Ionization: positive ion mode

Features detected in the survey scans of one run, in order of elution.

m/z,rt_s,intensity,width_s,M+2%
497.313,872,2.3e1,7,-
100.011,872,2.1e1,20,-
680.478,872,5.9e1,3,-
731.438,872,5.5e1,5,-
186.982,872,3.2e1,12,-
758.496,872,2.7e1,6,-
312.258,873,7.0e1,9,-
270.596,873,4.6e1,14,-
113.014,873,3.9e1,30,-
291.611,873,3.4e1,5,-
618.592,873,2.6e1,5,-
600.403,873,2.1e1,6,-
271.093,874,8.1e1,31,-
483.267,874,7.3e1,4,-
966.536,874,7.5e1,12,-
511.230,874,4.9e1,5,-
638.435,874,3.0e1,5,-
685.118,874,2.7e1,10,-
433.229,875,3.0e1,8,-
540.189,875,8.9e1,25,-
607.182,875,2.4e1,13,-
987.514,876,7.6e1,19,-
1025.451,876,2.3e1,3,-
312.262,876,6.4e1,22,-
639.123,876,4.4e1,3,-
502.218,876,4.3e1,21,-
513.214,876,2.4e1,7,-
568.574,876,2.4e1,5,-
687.119,877,2.4e1,13,-
483.270,877,8.8e1,7,-
1021.454,877,6.5e1,22,84
947.518,877,3.5e1,18,-
512.223,877,3.0e1,13,-
466.434,877,2.3e1,7,-
826.523,877,2.1e1,3,-
257.270,878,8.0e1,5,-
989.529,878,5.0e1,5,-
270.597,878,4.8e1,7,-
337.269,878,2.1e1,5,-
449.262,878,9.0e1,6,-
352.317,878,4.5e1,4,-
527.232,878,4.1e1,16,-
673.429,878,3.4e1,7,-
145.954,878,2.1e1,14,-
433.225,879,3.6e1,5,-
636.301,879,5.5e1,3,-
388.134,879,3.9e1,4,-
503.223,879,3.5e1,8,-
668.346,880,7.7e1,4,-
1319.668,880,7.4e1,3,-
724.378,880,6.4e1,3,-
721.367,880,6.1e1,2,-
367.619,880,5.2e1,3,-
780.266,880,4.6e1,2,-
588.236,880,4.6e1,5,-
588.747,880,3.5e1,4,-
601.426,880,3.0e1,4,-
1304.628,880,2.5e1,3,-
617.418,880,5.9e1,5,-
1173.697,880,2.8e1,7,-
754.500,881,8.2e1,5,-
547.398,881,7.4e1,6,-
497.312,881,6.8e1,7,-
624.314,881,6.4e1,6,-
314.273,881,6.4e1,6,-
1023.461,881,6.1e1,12,-
691.443,881,5.3e1,6,-
705.382,881,4.9e1,8,-
665.342,881,3.4e1,9,-
335.256,881,3.4e1,5,-
304.975,881,3.2e1,5,-
811.372,881,3.2e1,10,84
633.420,881,2.6e1,6,-
747.415,881,2.5e1,9,-
674.422,881,2.2e1,6,-
911.298,881,2.2e1,4,-
754.511,881,6.9e1,4,-
599.414,881,4.1e1,3,-
633.406,881,3.5e1,5,-
634.416,881,2.7e1,4,-
765.366,881,2.2e1,5,-
625.316,882,7.5e1,7,-
705.372,882,5.4e1,4,-
383.179,882,5.2e1,5,-
354.335,882,4.2e1,4,-
548.393,882,3.5e1,4,-
383.688,882,3.2e1,6,-
685.129,882,3.1e1,8,-
594.588,882,2.5e1,13,-
431.228,882,3.7e1,4,-
512.733,882,2.5e1,4,-
291.611,883,3.1e1,6,-
540.193,883,7.5e1,14,-
1025.474,884,3.7e1,9,-
753.449,884,2.2e1,8,-
537.192,884,2.4e1,6,-
709.118,884,2.1e1,5,-
449.264,885,9.0e1,5,-
542.192,885,5.5e1,9,-
559.391,885,3.6e1,3,-
548.513,885,2.1e1,6,-
302.978,886,8.2e1,3,-
186.979,886,3.4e1,4,-
512.232,886,3.1e1,5,-
522.493,886,2.1e1,7,-
673.430,886,7.2e1,9,-
969.557,886,4.2e1,25,-
271.591,886,2.2e1,5,-
728.476,886,2.2e1,3,-
554.560,886,2.1e1,9,-
243.887,887,4.3e1,5,-
245.883,887,2.2e1,3,-
270.594,887,3.6e1,7,-
578.187,887,2.3e1,6,-
302.975,888,9.0e1,12,-
354.335,888,4.5e1,4,-
468.274,888,3.2e1,11,-
494.475,888,2.7e1,9,-
715.194,888,2.3e1,12,-
550.525,888,2.3e1,13,-
337.269,888,2.1e1,10,-
509.421,888,7.3e1,4,-
454.220,888,4.3e1,5,-
689.477,888,3.9e1,5,-
510.418,888,3.4e1,2,-
527.436,888,3.4e1,5,-
433.227,888,2.9e1,8,-
578.563,888,2.7e1,5,-
696.367,888,2.2e1,4,-
987.526,889,3.6e1,5,-
552.541,889,3.1e1,18,-
568.576,889,2.6e1,3,-
455.220,889,2.4e1,4,-
454.730,889,2.4e1,3,-
520.477,889,2.3e1,6,-
639.120,889,3.3e1,6,-
990.528,889,3.2e1,10,-
868.549,889,3.0e1,4,-
851.527,889,2.7e1,2,-
609.188,889,2.3e1,4,-
632.617,889,2.1e1,6,-
687.131,890,2.9e1,20,-
615.399,890,2.5e1,7,-
496.484,890,2.4e1,3,-
564.534,890,3.4e1,5,-
449.263,891,8.2e1,28,-
767.456,891,3.1e1,10,-
618.588,891,2.5e1,2,-
646.628,891,2.1e1,8,-
485.286,891,7.0e1,17,-
580.206,891,2.5e1,4,-
1025.475,891,2.4e1,2,-
513.226,891,2.1e1,14,-
1023.466,892,3.9e1,5,-
304.976,892,3.1e1,5,-
617.406,892,3.1e1,12,-
265.250,892,2.6e1,3,-
711.154,892,2.1e1,3,-
291.613,892,3.1e1,18,-
634.627,892,2.4e1,8,-
143.963,893,6.0e1,4,-
600.412,893,5.0e1,13,-
594.596,893,2.3e1,6,-
580.580,894,3.3e1,4,-
633.418,894,2.7e1,9,-
312.256,894,2.6e1,5,-
604.576,894,2.5e1,9,-
482.469,894,2.5e1,7,-
165.987,894,2.5e1,8,-
548.520,894,2.4e1,4,-
578.553,895,2.4e1,4,-
486.292,895,2.1e1,9,-
581.579,895,2.1e1,5,-
534.496,895,3.7e1,5,-
337.275,895,2.3e1,7,-
658.618,895,2.1e1,10,-
141.980,896,8.0e1,8,-
145.956,896,3.5e1,13,-
520.484,896,2.7e1,12,-
542.198,896,6.2e1,5,-
186.983,896,3.9e1,11,-
538.530,896,3.4e1,7,-
580.570,896,3.0e1,4,-
767.443,896,2.8e1,10,-
602.558,896,2.1e1,7,-
536.517,897,3.6e1,4,-
506.467,897,3.2e1,13,-
510.501,897,3.6e1,5,-
582.228,897,2.6e1,9,-
610.604,898,3.0e1,8,-
636.640,898,2.8e1,5,-
1023.485,898,2.6e1,5,-
540.552,898,2.5e1,3,-
532.480,898,2.4e1,4,-
245.880,898,3.5e1,16,-
622.623,898,2.5e1,9,-
399.399,898,2.5e1,4,-
395.364,898,2.4e1,3,-
377.318,899,6.3e1,7,-
578.555,899,3.0e1,3,-
568.576,899,2.2e1,5,-
632.618,899,2.5e1,3,-
1013.519,899,2.3e1,4,-
664.663,899,2.2e1,8,-
281.250,900,4.1e1,3,-
335.164,900,3.6e1,4,-
498.492,900,2.1e1,6,-
790.521,900,3.4e1,6,-
142.989,900,3.2e1,14,-
615.398,900,2.8e1,7,-
639.133,900,2.5e1,13,-
269.063,900,2.2e1,4,-
543.198,901,7.5e1,22,-
485.281,901,6.2e1,6,-
542.210,901,6.0e1,5,-
284.911,901,3.9e1,14,-
448.243,901,3.8e1,5,-
604.567,901,3.2e1,2,-
540.539,901,3.0e1,6,-
494.469,901,2.8e1,3,-
635.623,901,2.3e1,9,-
574.531,901,2.3e1,14,-
642.469,901,2.2e1,4,-
730.498,901,4.4e1,3,-
271.094,901,3.9e1,5,-
508.488,901,3.7e1,6,-
566.561,902,3.1e1,9,-
223.988,902,3.4e1,9,-
590.559,902,2.7e1,5,-
714.487,902,2.5e1,5,-
496.235,902,2.1e1,7,-
304.969,903,4.2e1,9,-
582.221,903,2.9e1,3,-
520.492,903,2.8e1,6,-
156.992,903,2.7e1,8,-
239.236,903,2.7e1,13,-
145.957,903,5.6e1,9,-
182.961,903,5.4e1,10,-
610.271,903,3.8e1,3,-
620.259,903,3.6e1,4,-
970.577,903,3.2e1,11,-
714.479,903,3.0e1,5,-
311.262,903,2.9e1,5,-
1023.461,903,2.1e1,5,-
715.181,903,2.1e1,6,-
609.259,904,8.4e1,3,-
643.252,904,3.6e1,4,-
603.409,904,3.0e1,5,-
138.979,904,2.9e1,7,-
532.483,904,2.7e1,6,-
568.581,904,2.5e1,6,-
773.522,904,2.1e1,5,-
533.425,904,6.0e1,5,-
991.551,904,5.4e1,13,-
643.234,904,3.6e1,5,-
560.513,904,3.3e1,5,-
568.571,904,3.1e1,10,-
546.495,904,3.0e1,8,-
646.617,904,2.9e1,11,-
385.197,904,2.4e1,7,-
616.584,904,2.3e1,3,-
991.538,905,6.5e1,15,-
713.481,905,6.1e1,6,-
730.509,905,5.3e1,3,-
551.427,905,4.6e1,6,-
606.594,905,4.3e1,16,-
634.627,905,3.5e1,14,-
662.646,905,2.4e1,10,-
265.253,905,2.4e1,2,-
627.346,905,2.2e1,6,-
658.627,905,2.1e1,5,-
542.201,905,5.0e1,6,-
667.363,905,2.8e1,7,-
594.593,905,2.8e1,4,-
684.146,905,2.5e1,8,-
357.299,905,2.5e1,3,-
620.603,906,3.9e1,12,-
608.606,906,3.6e1,12,-
641.138,906,3.6e1,3,-
562.530,906,3.2e1,7,-
602.566,906,2.5e1,6,-
579.573,906,2.4e1,8,-
482.469,906,2.3e1,5,-
543.200,906,7.2e1,17,-
115.965,906,6.2e1,36,-
186.979,906,6.2e1,18,-
515.352,906,4.6e1,3,-
291.270,906,3.9e1,4,-
554.550,906,3.2e1,9,-
582.229,906,2.8e1,9,-
468.275,906,2.5e1,7,-
728.488,906,2.4e1,3,-
142.991,907,4.8e1,5,-
611.465,907,3.4e1,8,-
618.595,907,3.3e1,5,-
734.452,907,3.0e1,6,-
992.550,907,3.0e1,17,-
114.014,907,2.7e1,9,-
629.166,907,2.1e1,7,-
485.287,907,7.7e1,22,-
536.517,907,4.3e1,6,-
510.498,907,4.1e1,9,-
223.992,907,3.8e1,3,-
101.008,907,3.6e1,31,-
554.426,907,3.2e1,8,-
117.959,907,3.1e1,9,-
630.596,907,2.8e1,11,-
453.780,907,2.7e1,12,-
650.657,907,2.4e1,7,-
100.960,907,2.3e1,11,-
590.553,908,3.7e1,4,-
550.529,908,5.0e1,16,-
580.576,908,3.5e1,10,-
559.381,908,3.3e1,7,-
676.666,908,2.6e1,6,-
605.575,908,2.5e1,10,-
480.449,908,2.4e1,7,-
574.535,908,2.2e1,6,-
578.566,909,4.2e1,13,-
284.912,909,3.2e1,5,-
687.130,909,2.3e1,5,-
509.274,909,3.8e1,15,-
646.628,909,3.5e1,9,-
138.975,909,2.5e1,3,-
574.526,910,3.4e1,5,-
304.975,910,3.1e1,8,-
615.395,910,2.8e1,2,-
506.461,910,2.6e1,3,-
682.143,910,2.6e1,9,-
510.397,910,2.6e1,6,-
567.567,910,2.4e1,8,-
110.018,910,2.2e1,32,-
678.464,910,4.4e1,6,-
632.607,910,4.4e1,19,-
660.640,910,2.8e1,12,-
595.588,910,2.4e1,5,-
531.255,910,2.4e1,4,-
498.495,910,2.3e1,4,-
652.662,910,2.2e1,3,-
617.412,911,8.0e1,5,-
600.419,911,7.5e1,5,-
100.011,911,6.1e1,40,-
599.400,911,5.4e1,5,-
633.419,911,3.8e1,6,-
641.121,911,3.4e1,4,-
577.539,911,2.5e1,3,-
702.682,911,2.4e1,3,-
617.421,911,7.8e1,3,-
524.516,911,4.0e1,5,-
142.990,911,3.9e1,14,-
601.414,911,3.0e1,4,-
512.521,911,3.0e1,5,-
506.467,911,2.6e1,5,-
628.580,911,2.5e1,6,-
602.567,911,2.5e1,4,-
600.548,911,2.4e1,6,-
140.995,912,9.1e1,50,-
539.197,912,4.2e1,14,-
616.410,912,2.8e1,5,-
638.647,912,2.5e1,3,-
866.539,912,2.4e1,5,-
515.349,912,6.1e1,7,-
165.991,912,5.3e1,31,-
576.549,912,4.8e1,12,-
566.567,912,4.6e1,8,-
138.980,912,3.8e1,8,-
636.421,912,3.1e1,4,-
544.198,912,2.6e1,5,-
552.548,913,4.8e1,6,-
546.496,913,3.2e1,5,-
593.568,913,2.2e1,4,-
243.884,913,8.4e1,24,-
529.250,913,7.5e1,14,-
273.127,913,3.6e1,2,-
610.615,913,3.5e1,5,-
511.497,913,3.2e1,4,-
1013.521,913,2.3e1,7,-
156.989,913,2.3e1,6,-
605.585,913,2.2e1,6,-
245.878,914,4.1e1,9,-
542.201,914,3.9e1,9,-
266.119,914,3.6e1,3,-
568.580,914,3.6e1,4,-
629.175,914,3.0e1,10,-
167.986,914,2.1e1,8,-
538.532,914,5.1e1,15,-
510.490,914,4.7e1,8,-
562.534,914,4.6e1,9,-
606.593,914,4.5e1,8,-
825.548,914,3.2e1,9,-
526.535,914,3.0e1,2,-
531.263,914,2.9e1,4,-
621.622,914,2.6e1,8,-
650.648,915,3.1e1,9,-
509.493,915,2.8e1,6,-
100.958,915,2.7e1,17,-
656.597,915,2.4e1,5,-
498.502,915,2.3e1,5,-
114.015,915,2.9e1,23,-
662.662,915,2.7e1,7,-
